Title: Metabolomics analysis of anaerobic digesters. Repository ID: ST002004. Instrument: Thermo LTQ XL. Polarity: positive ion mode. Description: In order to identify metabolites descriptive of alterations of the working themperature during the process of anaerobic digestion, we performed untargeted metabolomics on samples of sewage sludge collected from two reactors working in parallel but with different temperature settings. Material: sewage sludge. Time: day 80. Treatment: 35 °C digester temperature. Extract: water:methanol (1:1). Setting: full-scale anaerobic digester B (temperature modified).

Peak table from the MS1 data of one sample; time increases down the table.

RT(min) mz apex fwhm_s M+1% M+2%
5.45 274.285 2.3e4 24 - -
5.45 274.283 2.2e4 11 - -
5.45 140.001 2.2e4 39 - -
5.45 274.288 1.4e4 24 - -
5.45 453.209 1.2e4 29 - -
5.45 141.032 8.2e3 8 - -
5.46 113.053 1.8e4 6 - -
5.46 275.271 1.7e4 19 - -
5.46 198.922 1.1e4 9 - -
5.46 161.092 8.6e3 10 - -
5.46 206.024 8.2e3 11 - -
5.48 152.056 3.2e5 5 - -
5.48 146.980 9.5e4 55 - -
5.48 274.256 1.4e4 34 - -
5.49 96.921 1.4e4 20 - -
5.49 590.425 1.1e4 60 - -
5.51 83.060 2.8e4 19 - -
5.51 235.913 1.5e4 31 - -
5.51 408.331 1.1e4 20 - -
5.52 274.267 5.9e4 10 - -
5.52 260.934 1.1e4 46 - -
5.52 326.067 1.0e4 28 - -
5.52 389.062 9.7e3 22 - -
5.52 275.283 9.7e3 14 - -
5.54 59.060 4.0e5 6 - -
5.54 144.982 2.3e5 5 - -
5.54 177.032 3.7e4 60 - -
5.54 228.102 9.6e3 9 - -
5.54 113.047 9.0e3 7 - -
5.55 459.351 1.4e4 14 - -
5.55 274.239 1.0e4 9 - -
5.57 60.044 3.0e5 8 - -
5.57 112.895 2.0e4 21 - -
5.57 200.902 2.0e4 63 - -
5.57 184.928 1.2e4 14 - -
5.57 141.065 9.2e3 15 - -
5.57 242.238 8.3e3 13 - -
5.58 325.073 1.2e4 33 - -
5.58 276.277 1.1e4 5 - -
5.58 274.339 9.5e3 15 - -
5.60 74.096 4.3e4 32 - -
5.60 448.275 1.4e4 38 - -
5.60 274.291 1.4e4 13 - -
5.60 275.272 1.2e4 10 - -
5.60 288.117 1.2e4 29 - -
5.60 103.955 1.0e4 21 - -
5.62 69.044 1.6e5 11 - -
5.62 288.110 7.1e4 78 - -
5.62 111.066 3.5e4 52 - -
5.62 105.042 2.4e4 41 - -
5.62 242.080 1.8e4 16 - -
5.62 113.047 8.6e3 15 - -
5.63 415.324 1.0e4 22 - -
5.65 274.267 3.4e4 5 - -
5.65 64.015 2.0e4 5 - -
5.65 268.097 1.8e4 14 - -
5.65 113.070 1.3e4 20 - -
5.65 274.263 1.3e4 16 - -
5.65 127.086 1.0e4 8 - -
5.65 152.054 1.0e4 12 - -
5.68 81.987 5.5e4 55 - -
5.68 233.914 1.3e4 27 - -
5.68 331.046 1.0e4 24 - -
5.69 339.141 2.2e4 25 - -
5.69 165.113 2.1e4 27 - -
5.71 513.203 2.4e4 27 33 -
5.71 250.079 1.5e4 19 - -
5.71 251.069 8.7e3 34 - -
5.72 325.072 1.1e4 12 - -
5.72 398.341 9.4e3 23 - -
5.74 74.096 4.2e4 11 - -
5.74 364.305 1.7e4 27 - -
5.74 378.321 1.3e4 26 - -
5.74 166.974 1.3e4 16 - -
5.74 485.356 1.1e4 9 - -
5.74 326.067 1.0e4 9 - -
5.75 83.060 2.3e4 14 - -
5.77 266.053 6.0e4 26 - -
5.77 379.147 1.4e4 23 - -
5.78 495.194 1.4e4 24 - -
5.80 268.104 2.7e5 37 - -
5.80 181.028 2.5e4 11 - -
5.80 288.117 1.1e4 20 - -
5.80 371.052 9.9e3 35 - -
5.80 195.122 9.3e3 23 - -
5.80 199.039 8.1e3 5 - -
5.81 318.300 1.7e5 22 16 -
5.81 152.059 1.0e4 14 - -
5.81 419.276 9.6e3 65 - -
5.81 164.106 9.1e3 22 - -
5.81 300.965 8.6e3 16 - -
5.83 112.895 1.7e4 12 - -
5.83 105.042 1.6e4 5 - -
5.83 553.209 1.4e4 33 - -
5.83 113.071 1.1e4 44 - -
5.83 98.918 8.4e3 34 - -
5.84 60.044 2.7e5 14 - -
5.84 455.188 1.9e5 17 18 -
5.86 101.071 1.7e5 19 - -
5.86 286.150 2.1e4 23 - -
